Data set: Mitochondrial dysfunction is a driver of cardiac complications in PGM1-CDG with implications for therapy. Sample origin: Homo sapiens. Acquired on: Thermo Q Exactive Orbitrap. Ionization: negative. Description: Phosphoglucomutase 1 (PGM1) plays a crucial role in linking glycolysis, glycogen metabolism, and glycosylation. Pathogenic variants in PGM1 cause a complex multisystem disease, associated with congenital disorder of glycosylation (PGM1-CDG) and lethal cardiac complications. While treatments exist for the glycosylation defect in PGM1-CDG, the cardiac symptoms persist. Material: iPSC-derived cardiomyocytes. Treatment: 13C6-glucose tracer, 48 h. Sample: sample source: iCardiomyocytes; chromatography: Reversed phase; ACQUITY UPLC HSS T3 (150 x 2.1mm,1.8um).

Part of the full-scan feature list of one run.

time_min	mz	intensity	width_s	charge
20.12	209.067	1.7e6	56	-
20.12	147.030	1.4e6	3	-
20.12	114.101	1.1e6	23	-
20.13	270.088	5.6e5	134	-
20.14	286.239	2.1e6	44	1
20.14	159.122	5.6e5	112	-
20.16	222.150	9.9e5	45	-
20.16	185.130	5.3e5	30	-
20.18	115.040	6.3e6	255	-
20.18	147.030	1.5e6	6	-
20.18	157.107	4.9e5	60	-
20.19	103.040	6.4e6	192	-
20.19	119.035	6.0e6	69	-
20.19	274.166	2.2e6	40	-
20.20	186.114	3.9e6	25	-
20.23	172.106	5.0e5	25	-
20.24	169.087	2.4e6	38	-
20.24	135.045	6.5e5	25	-
20.26	184.098	1.7e6	36	1
20.26	270.135	5.5e5	45	-
20.27	171.103	5.2e6	28	-
20.27	125.097	1.5e6	36	-
20.27	270.207	6.5e5	66	-
20.31	200.129	3.6e6	24	1
20.31	214.109	1.8e6	38	1
20.33	337.286	6.0e5	28	-
20.34	487.979	2.0e6	32	-
20.34	212.093	6.0e5	135	-
20.37	144.103	1.1e6	65	-
20.38	159.103	9.3e6	85	-
20.38	240.124	8.2e5	75	-
20.39	182.119	1.2e6	55	1
20.40	147.030	1.7e6	12	-
20.40	482.962	1.6e6	32	-
20.41	214.181	2.8e6	115	-
20.42	298.238	5.4e5	22	-
20.47	168.067	8.6e5	57	-
20.48	256.228	1.6e6	22	-
20.53	159.103	1.1e7	9	-
20.53	96.960	7.5e5	91	-
20.54	130.944	1.6e7	2	-
20.54	202.109	2.6e6	139	-
20.54	224.129	2.0e6	62	-
20.54	142.096	1.9e6	70	-
20.57	250.108	5.7e5	26	-
20.58	129.056	4.5e6	228	-
20.59	87.009	8.0e6	168	-
20.59	101.025	5.6e6	185	-
20.59	129.020	6.4e5	99	-
20.60	159.103	1.5e7	4	-
20.62	147.030	1.8e6	14	-
20.63	200.093	4.6e5	121	-
20.68	296.187	4.7e5	25	-
20.72	399.323	1.4e6	45	-
20.72	290.197	4.8e5	30	-
20.75	159.099	4.9e5	9	-
20.77	147.030	1.7e6	8	-
20.79	508.999	5.9e5	19	-
20.80	99.009	5.2e5	20	-
20.81	141.092	1.4e7	3	-
20.81	532.988	1.0e6	34	-
20.82	511.006	1.4e7	21	1
20.82	116.929	1.2e7	5	-
20.82	505.989	1.0e7	21	1
20.84	191.020	2.2e6	26	-
20.84	147.030	1.6e6	7	-
20.84	510.003	1.2e6	21	-
20.84	193.027	7.2e5	25	-
20.87	527.971	7.8e5	33	1
20.89	133.014	3.9e6	76	-
20.89	241.106	1.7e6	23	1
20.89	161.107	1.1e6	18	-
20.89	159.106	1.0e6	6	-
20.89	175.061	7.3e5	99	-
20.89	244.939	5.7e5	25	-
20.90	499.412	6.6e5	19	-
20.91	319.212	2.2e6	13	1
20.91	369.177	5.6e5	29	-
20.92	147.030	1.2e6	13	-
20.95	160.106	1.4e7	10	-
20.95	200.859	6.0e5	28	-
21.04	130.944	9.7e6	5	-
21.04	142.124	8.0e6	17	1
21.04	186.114	4.6e6	26	1
21.10	141.017	1.4e7	2	-
21.10	116.929	7.6e6	11	-
21.11	147.020	7.7e5	575	-
21.12	141.017	1.2e7	4	-
21.17	130.944	1.1e7	9	-
21.17	256.119	6.0e5	74	-
21.18	184.098	4.3e6	18	1
21.24	147.030	4.6e5	10	-
21.27	141.092	5.9e6	13	-
21.31	99.009	4.8e5	13	-
21.32	116.929	7.8e6	7	-
21.35	119.035	4.6e6	6	-
21.37	141.017	1.6e7	3	-
21.38	130.944	1.2e7	15	-
21.38	286.239	3.4e6	30	1
21.43	157.087	1.3e7	5	-
21.44	212.166	1.4e6	27	1
21.46	130.944	1.3e7	6	-
21.47	116.929	8.6e6	7	-
21.47	143.072	2.7e6	20	1
21.49	157.087	1.6e7	15	1
21.49	239.090	6.2e5	17	-
21.50	113.097	3.9e6	20	-
21.50	464.106	1.2e6	72	-
21.50	326.197	7.2e5	24	-
21.52	147.030	4.9e5	6	-
21.53	116.929	8.8e6	3	-
21.53	207.012	1.8e6	12	1
21.56	116.929	9.0e6	4	-
21.56	201.113	6.8e5	20	-
21.56	130.087	5.5e5	88	-
21.57	147.030	5.0e5	3	-
21.58	244.155	1.4e7	16	1
21.61	147.030	6.0e5	2	-
21.67	130.944	1.4e7	16	-
21.67	116.929	9.7e6	6	-
21.67	214.109	1.2e6	39	1
21.72	210.150	1.4e7	24	1
21.73	204.124	5.5e5	115	-
21.73	252.124	5.0e5	31	-
21.74	173.082	4.6e6	17	-
21.74	240.124	2.7e6	17	-
21.77	216.124	1.7e6	16	1
21.79	286.166	1.9e6	26	1
21.80	271.155	9.6e5	23	-
21.80	99.009	5.3e5	39	-
21.82	184.098	9.3e6	15	1
21.82	141.092	5.7e6	24	-
21.85	130.944	1.6e7	10	-
21.85	147.030	6.4e5	11	-
21.90	156.103	1.3e7	7	-
21.90	422.203	5.0e5	15	-
21.91	240.070	7.2e5	14	-
21.92	158.119	6.5e6	184	1
21.92	171.103	5.3e6	20	1
21.92	200.129	2.6e6	35	1
21.93	130.944	1.6e7	5	-
21.93	116.929	1.1e7	26	-
21.93	213.133	6.5e6	15	1
21.93	141.092	5.7e6	17	-
21.93	128.108	3.2e6	16	1
21.93	114.093	9.6e5	30	-
21.95	198.114	2.1e6	42	-
21.95	294.132	8.8e5	12	1
21.96	168.103	6.6e5	27	-
21.99	192.139	8.4e5	21	-
22.00	219.143	8.5e5	172	-
22.01	274.166	2.6e6	24	1
22.01	441.297	1.9e6	13	1
22.01	264.137	8.0e5	24	-
22.02	317.208	1.0e6	21	-
22.02	388.270	7.4e5	23	-
22.03	147.030	8.6e5	10	-
22.05	230.140	5.3e5	55	-
22.06	316.176	6.7e5	32	-
22.07	573.116	7.8e6	13	1
22.07	595.098	9.0e5	13	-
22.07	209.118	6.8e5	18	-
22.09	218.140	7.4e6	54	-
22.11	130.944	1.5e7	6	-
22.11	342.228	2.0e6	19	1
22.12	147.030	9.0e5	9	-
22.12	282.207	7.9e5	22	1
22.13	223.145	1.3e6	23	-
22.16	272.187	8.6e6	5	-
22.21	218.140	7.1e6	129	-
22.21	240.124	3.2e6	33	1
22.21	325.249	1.5e6	21	1
22.22	130.944	1.5e7	6	-
22.22	99.009	5.6e5	67	-
22.24	232.155	7.7e5	24	-
22.25	272.187	1.4e7	15	-
22.25	199.098	6.6e5	31	-
22.25	100.077	6.4e5	32	-
22.26	212.166	3.4e6	19	1
22.26	174.114	2.9e6	16	1
22.26	185.082	2.3e6	16	-
22.26	258.171	9.5e5	21	1
22.28	286.238	4.8e6	23	1
22.28	273.190	2.2e6	17	-
22.28	154.124	5.9e5	19	-
22.30	268.119	2.1e6	17	1
22.31	130.944	1.3e7	3	-
22.31	196.062	7.8e5	12	-
22.31	513.428	7.2e5	14	-
22.32	314.233	5.4e5	16	-
22.34	116.929	9.8e6	3	-
22.36	142.087	2.6e6	25	-
22.37	154.088	3.8e6	16	1
22.37	227.177	2.0e6	27	1
22.38	529.423	6.0e5	27	-
22.38	510.330	5.3e5	20	-
22.39	116.929	1.0e7	6	-
22.41	307.112	2.5e6	13	-
22.41	223.020	2.0e6	169	-
22.41	353.280	6.9e5	17	1
